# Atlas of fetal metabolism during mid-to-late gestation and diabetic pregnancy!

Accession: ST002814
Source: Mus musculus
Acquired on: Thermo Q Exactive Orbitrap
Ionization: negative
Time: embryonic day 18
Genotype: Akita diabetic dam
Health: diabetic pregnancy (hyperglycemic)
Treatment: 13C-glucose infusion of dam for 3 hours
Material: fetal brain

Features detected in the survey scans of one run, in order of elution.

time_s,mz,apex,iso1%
1493,302.9271,3.1e4,-
1493,169.0858,1.5e4,-
1497,182.9366,1.4e5,-
1497,424.9114,1.1e4,-
1500,184.9514,3.7e4,-
1500,94.9696,2.0e4,-
1500,184.9256,1.5e4,-
1500,184.9708,1.0e4,-
1504,241.9641,2.1e4,-
1504,95.0041,1.6e4,-
1504,166.0468,1.5e4,-
1507,112.9595,6.7e4,-
1507,167.0524,1.8e4,-
1507,160.0753,1.1e4,-
1507,172.0604,1.1e4,-
1511,182.9544,1.2e5,-
1511,166.0772,2.1e4,-
1511,182.9836,2.1e4,-
1514,106.0395,2.2e4,-
1514,109.0392,1.1e4,-
1514,163.0599,1.0e4,-
1518,166.0595,1.4e4,-
1522,182.8981,1.3e5,-
1522,184.8942,4.2e4,-
1529,79.9555,2.5e4,-
1536,184.9862,4.3e4,-
1536,182.9814,2.7e4,-
1536,166.0752,2.0e4,-
1543,184.9423,1.3e4,-
1546,183.0292,1.0e5,-
1546,182.9456,3.9e4,-
1546,185.0269,3.8e4,-
1550,79.9555,2.9e4,-
1550,166.0603,1.9e4,-
1553,183.0013,1.9e4,-
1553,184.9759,1.4e4,-
1557,94.9915,3.2e4,-
1560,182.9368,1.5e5,-
1560,182.9872,1.1e5,-
1560,182.8961,7.8e4,-
1560,184.9365,2.5e4,-
1564,184.9315,4.8e4,-
1564,166.0289,2.4e4,-
1567,471.0077,1.1e4,-
1574,94.9696,1.1e4,-
1581,167.0523,1.8e4,-
1585,183.0294,9.0e4,-
1585,184.9514,3.7e4,-
1592,166.0456,1.8e4,-
1592,184.9422,1.1e4,-
1595,182.9899,1.4e5,-
1595,184.9876,4.9e4,-
1603,169.0858,1.6e4,-
1606,166.0598,1.7e4,-
1609,184.9514,3.7e4,-
1613,183.0273,1.1e5,-
1613,182.9791,4.4e4,-
1613,184.9771,1.5e4,-
1616,309.1705,1.0e4,-
1620,183.0296,9.1e4,-
1620,182.8988,8.4e4,-
1620,184.8943,2.8e4,-
1623,182.9872,1.1e5,-
1623,182.9823,2.1e4,-
1637,182.9559,1.1e5,-
1641,171.9587,1.2e4,-
1648,183.0305,8.0e4,-
1648,182.9327,6.1e4,-
